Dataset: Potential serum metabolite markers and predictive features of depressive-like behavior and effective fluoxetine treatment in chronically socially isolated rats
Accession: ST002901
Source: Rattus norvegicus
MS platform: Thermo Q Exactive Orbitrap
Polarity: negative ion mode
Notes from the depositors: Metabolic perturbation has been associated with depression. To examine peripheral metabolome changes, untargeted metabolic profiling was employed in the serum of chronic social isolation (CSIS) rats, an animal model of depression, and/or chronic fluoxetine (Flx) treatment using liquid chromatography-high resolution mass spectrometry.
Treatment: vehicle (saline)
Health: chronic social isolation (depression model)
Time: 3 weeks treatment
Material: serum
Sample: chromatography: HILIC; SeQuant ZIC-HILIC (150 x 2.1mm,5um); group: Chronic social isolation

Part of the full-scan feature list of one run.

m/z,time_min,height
318.9295,20.08,8.7e3
440.8888,20.08,8.1e3
294.8851,20.08,8.1e3
221.9928,20.08,7.8e3
160.8430,20.13,3.7e5
146.9398,20.13,3.3e5
128.9342,20.13,2.2e5
126.8822,20.13,1.4e5
164.9281,20.13,5.7e4
174.9507,20.13,4.1e4
174.9649,20.13,3.3e4
263.0083,20.13,3.0e4
416.9275,20.13,1.9e4
318.9069,20.13,1.6e4
174.9467,20.13,1.6e4
130.8763,20.13,1.4e4
182.9467,20.13,1.0e4
484.9151,20.13,9.5e3
123.0294,20.13,9.4e3
478.8979,20.13,8.7e3
232.9983,20.13,7.9e3
124.8869,20.13,7.1e3
71.0139,20.19,7.9e4
89.0474,20.19,4.9e4
89.0161,20.30,3.4e4
91.0014,20.30,2.5e4
89.0336,20.36,3.8e4
90.0196,20.36,3.7e4
112.9829,20.36,1.1e4
80.9172,20.36,9.9e3
115.0050,20.36,7.8e3
160.8430,20.41,3.5e5
310.9308,20.41,1.6e4
162.0207,20.41,1.0e4
386.8941,20.41,9.0e3
130.9587,20.41,8.5e3
132.8691,20.47,4.0e5
89.0223,20.47,2.6e5
118.9054,20.47,2.1e5
103.9527,20.47,1.0e4
192.9334,20.47,1.0e4
88.0412,20.47,7.3e3
89.0075,20.52,1.1e4
161.0274,20.52,7.9e3
398.9831,20.58,1.0e4
130.0602,20.63,2.6e4
112.9912,20.69,1.3e4
146.0259,20.69,9.7e3
238.9319,20.69,8.7e3
75.0090,20.74,3.2e5
86.0002,20.80,1.3e5
180.8796,20.80,1.4e4
338.1972,20.80,7.2e3
103.0411,20.85,4.4e5
129.0570,20.85,3.4e5
118.9054,20.85,2.3e5
140.9873,20.85,3.3e4
115.0221,20.85,2.1e4
197.0228,20.85,1.9e4
186.0238,20.85,7.4e3
94.0395,20.85,7.4e3
127.0162,20.91,4.4e4
115.0162,20.91,2.5e4
112.0167,20.91,1.2e4
101.9823,20.91,9.3e3
233.1549,20.91,9.3e3
112.0054,20.91,9.2e3
190.9505,20.91,7.3e3
126.0209,20.96,3.6e4
197.9638,20.96,2.2e4
100.0050,20.96,1.9e4
89.0428,20.96,1.4e4
251.0773,20.96,1.1e4
224.0416,20.96,9.7e3
422.9446,20.96,7.1e3
75.0090,21.02,3.5e5
86.0002,21.02,1.3e5
71.0139,21.02,7.8e4
89.0471,21.02,6.4e4
63.9925,21.02,7.6e3
129.0570,21.07,3.5e5
89.0026,21.07,6.3e4
128.0543,21.07,1.2e4
148.9712,21.07,7.0e3
126.9372,21.13,4.1e5
360.9740,21.13,7.8e3
129.0206,21.18,2.5e4
229.9374,21.18,7.3e3
125.0369,21.18,7.0e3
224.9998,21.29,2.3e4
292.9865,21.29,1.4e4
132.8691,21.35,4.1e5
75.0090,21.35,3.2e5
170.8342,21.35,3.0e4
87.0080,21.41,1.6e4
337.0128,21.41,1.0e4
89.0345,21.46,3.7e4
94.0054,21.46,1.0e4
89.0143,21.52,2.7e4
368.9500,21.52,1.1e4
126.9372,21.57,4.4e5
118.9054,21.57,2.4e5
115.0414,21.57,9.0e4
120.9025,21.57,8.0e4
130.9312,21.57,5.4e4
145.0518,21.57,4.4e4
84.9436,21.57,1.4e4
172.8311,21.57,1.2e4
121.0421,21.57,1.2e4
221.0127,21.57,1.1e4
68.9957,21.57,9.6e3
128.9343,21.63,3.0e5
116.9085,21.63,2.5e5
101.0254,21.63,1.9e5
89.0473,21.63,5.9e4
94.9728,21.63,2.7e4
168.8372,21.63,1.9e4
77.0156,21.63,1.5e4
88.9888,21.63,8.5e3
215.0104,21.63,7.6e3
245.8746,21.63,7.5e3
112.9829,21.68,1.1e4
129.9375,21.79,1.1e4
218.8916,21.79,7.7e3
91.0293,21.85,2.1e5
155.8753,21.85,1.8e5
143.0724,21.85,2.1e4
136.0415,21.85,1.6e4
169.0879,21.85,1.0e4
89.0498,21.85,9.9e3
153.0316,21.85,9.4e3
186.0463,21.85,8.9e3
384.9352,21.85,8.9e3
221.1552,21.85,8.4e3
178.8160,21.85,7.5e3
86.0253,21.85,7.3e3
110.0009,21.85,7.1e3
185.0827,21.85,7.1e3
139.0161,21.85,7.1e3
121.0308,21.90,9.8e4
157.8731,21.90,9.2e4
89.0028,21.90,5.4e4
145.0518,21.90,4.4e4
187.0427,21.90,3.0e4
159.8705,21.90,2.6e4
135.0771,21.90,2.1e4
149.0254,21.90,1.6e4
171.1036,21.90,1.4e4
159.1037,21.90,1.4e4
180.9246,21.90,8.2e3
132.8691,21.96,4.4e5
140.9873,21.96,3.9e4
128.0462,21.96,2.0e4
91.0293,22.01,2.0e5
89.0163,22.01,4.7e4
89.0332,22.01,4.0e4
95.0258,22.01,1.2e4
386.8413,22.01,8.5e3
269.0254,22.07,9.7e3
89.0018,22.12,3.6e4
148.9712,22.12,7.7e3
77.0154,22.23,1.1e4
173.1190,22.23,7.7e3
236.1057,22.23,7.4e3
87.0207,22.23,7.3e3
89.0471,22.29,5.4e4
192.9294,22.34,3.6e5
146.9245,22.34,1.7e5
190.9504,22.34,3.2e4
92.9297,22.34,3.1e4
260.9162,22.34,2.0e4
196.9224,22.34,1.7e4
206.9450,22.34,1.4e4
338.8587,22.34,1.1e4
236.9554,22.34,1.1e4
136.8957,22.34,1.1e4
108.0467,22.34,1.1e4
150.9171,22.34,8.4e3
262.9114,22.34,7.8e3
148.9198,22.40,6.3e4
129.0206,22.40,2.5e4
102.9345,22.40,1.5e4
148.9400,22.40,1.5e4
77.0156,22.40,1.1e4
336.8800,22.40,1.1e4
258.9368,22.40,1.0e4
326.9244,22.40,9.4e3
302.9629,22.40,7.9e3
198.9222,22.40,7.2e3
112.9911,22.45,1.2e4
89.9264,22.45,8.5e3
75.0090,22.51,3.3e5
128.9343,22.51,2.7e5
118.9054,22.51,2.5e5
86.0002,22.51,1.3e5
89.0156,22.51,3.8e4
178.8440,22.51,7.0e3
89.0224,22.56,2.2e5
120.9025,22.56,7.7e4
118.9056,22.62,2.0e5
89.0475,22.62,5.8e4
89.0342,22.62,2.9e4
114.9354,22.62,7.1e3
89.0032,22.73,5.4e4
193.9273,22.73,1.2e4
89.0360,22.78,2.1e4
149.9378,22.78,8.7e3
210.8679,22.84,1.4e4
146.9337,22.84,1.1e4
75.0090,22.89,3.4e5
126.8823,22.89,1.7e5
172.8686,22.89,1.0e5
180.9183,22.89,7.7e4
214.8806,22.89,5.7e4
216.8944,22.89,4.9e4
145.0518,22.89,4.3e4
136.9110,22.89,3.4e4
147.9402,22.89,2.8e4
191.8559,22.89,2.6e4
103.9213,22.89,2.2e4
326.9033,22.89,2.2e4
470.8539,22.89,1.9e4
243.9131,22.89,1.7e4
193.8777,22.89,1.7e4
174.8658,22.89,1.5e4
125.8744,22.89,1.5e4
268.9348,22.89,1.5e4
186.9546,22.89,1.4e4
185.8664,22.89,1.4e4
254.8058,22.89,1.2e4
104.9292,22.89,9.4e3
239.9007,22.89,9.4e3
248.8871,22.89,9.4e3
224.9263,22.89,8.6e3
121.9144,22.89,8.5e3
278.9808,22.89,8.5e3
149.8883,22.89,7.3e3
102.9499,22.95,2.9e5
188.9339,22.95,1.8e5
144.9605,22.95,1.3e5
180.9005,22.95,7.9e4
204.9446,22.95,7.5e4
386.8411,22.95,3.9e4
207.9191,22.95,3.7e4
234.9549,22.95,2.9e4
182.8973,22.95,2.9e4
153.9010,22.95,2.5e4
240.9112,22.95,2.4e4
190.9201,22.95,2.0e4
302.9419,22.95,1.8e4
334.8636,22.95,1.8e4
332.9000,22.95,1.7e4
98.9078,22.95,1.7e4
326.8299,22.95,1.6e4
178.9785,22.95,1.5e4
324.8504,22.95,1.5e4
251.9449,22.95,1.4e4
106.9448,22.95,1.3e4
330.8068,22.95,1.3e4
376.8122,22.95,1.3e4
124.8869,22.95,1.3e4
138.9081,22.95,1.2e4
143.9106,22.95,1.1e4
256.9553,22.95,1.1e4
476.7755,22.95,1.1e4
616.7852,22.95,9.8e3
430.8668,22.95,9.5e3
124.8924,22.95,9.1e3
220.8965,22.95,8.9e3
163.9298,22.95,8.0e3
548.7966,22.95,7.8e3
195.8951,22.95,7.6e3
332.9789,22.95,7.6e3
178.9051,22.95,7.3e3
328.8273,22.95,7.2e3
486.7648,22.95,7.1e3
188.9499,23.00,2.0e5
101.0254,23.00,1.7e5
170.8718,23.00,1.4e5
336.8587,23.00,1.3e5
197.8904,23.00,1.1e5
144.9444,23.00,7.1e4
258.9157,23.00,6.7e4
123.9477,23.00,6.1e4
334.8794,23.00,6.0e4
241.9164,23.00,4.9e4
191.9294,23.00,4.8e4
89.0340,23.00,3.8e4
90.0196,23.00,3.7e4
199.8875,23.00,3.6e4
141.9136,23.00,3.4e4
232.9756,23.00,2.8e4
224.9092,23.00,2.7e4
160.9553,23.00,2.5e4
122.8955,23.00,2.4e4
206.9732,23.00,2.4e4
340.8354,23.00,2.3e4
402.8669,23.00,2.2e4
130.8763,23.00,2.2e4
205.9399,23.00,2.1e4
216.8774,23.00,2.1e4
482.7888,23.00,1.8e4
324.9238,23.00,1.7e4
87.9261,23.00,1.5e4
404.8462,23.00,1.5e4
308.8637,23.00,1.4e4
480.8090,23.00,1.3e4
127.8715,23.00,1.3e4
116.9658,23.00,1.2e4
472.8332,23.00,1.1e4
92.9208,23.00,1.1e4
350.8743,23.00,1.0e4
186.8983,23.00,9.8e3
142.9651,23.00,9.8e3
176.8441,23.00,9.8e3
105.9371,23.00,9.6e3
322.8711,23.00,8.1e3
332.8840,23.00,8.0e3
378.9052,23.00,7.7e3
178.9212,23.06,2.6e5
129.9609,23.06,2.1e4
320.8860,23.06,2.0e4
123.9032,23.06,1.3e4
77.0154,23.06,1.2e4
155.8981,23.06,1.2e4
408.8230,23.06,1.1e4
168.8765,23.06,1.1e4
400.8874,23.06,1.1e4
212.8818,23.06,8.3e3
237.9036,23.06,8.2e3
256.9367,23.11,2.4e4
346.9682,23.11,9.5e3
103.9530,23.11,9.2e3
75.0090,23.22,3.1e5
71.0139,23.22,7.6e4
176.9259,23.22,1.4e4
86.0002,23.28,1.3e5
214.8977,23.28,7.6e4
157.0879,23.28,1.3e4
218.8916,23.28,1.0e4
394.8904,23.28,9.9e3
199.0271,23.28,9.7e3
141.0570,23.28,8.3e3
89.0224,23.33,2.6e5
77.0156,23.33,1.1e4
89.0154,23.39,3.7e4
304.0253,23.39,8.4e3
89.0471,23.44,5.0e4
89.0076,23.50,1.3e4
120.9025,23.55,7.7e4
158.9795,23.55,4.5e4
116.9084,23.61,2.2e5
92.9755,23.61,7.2e4
89.0027,23.61,5.6e4
103.9532,23.61,9.7e3
187.8431,23.61,7.4e3
224.9998,23.66,2.2e4
238.9499,23.66,8.7e3
89.0477,23.72,5.8e4
87.0207,23.77,7.9e3
101.0254,23.83,1.6e5
129.0206,23.83,2.2e4
286.9697,23.89,9.0e3
148.9712,23.89,7.9e3
86.0002,23.94,1.4e5
160.8430,24.00,4.6e5
103.0412,24.00,3.7e5
89.0478,24.00,5.1e4
89.0160,24.00,3.8e4
77.0157,24.00,1.3e4
108.0468,24.00,7.7e3
175.0062,24.00,7.3e3
132.8691,24.05,4.4e5
126.9372,24.05,4.0e5
129.0571,24.05,3.2e5
128.9343,24.05,2.8e5
112.9909,24.05,1.2e4
90.0261,24.05,1.1e4
207.9316,24.05,9.2e3
130.9588,24.05,8.7e3
118.9054,24.11,2.2e5
89.0344,24.11,3.3e4
186.9152,24.16,1.9e4
198.9232,24.16,1.6e4
193.8401,24.16,1.5e4
188.9125,24.16,1.4e4
188.0572,24.16,1.4e4
134.8764,24.16,1.2e4
226.8864,24.16,1.1e4
191.8434,24.16,1.1e4
154.9340,24.16,9.3e3
94.0396,24.16,8.0e3
164.9282,24.16,7.4e3
164.0363,24.16,7.1e3
153.0317,24.16,7.1e3
75.0090,24.22,3.0e5
170.8342,24.22,2.3e5
168.8372,24.22,1.3e5
172.8308,24.22,1.1e5
201.0387,24.22,8.1e4
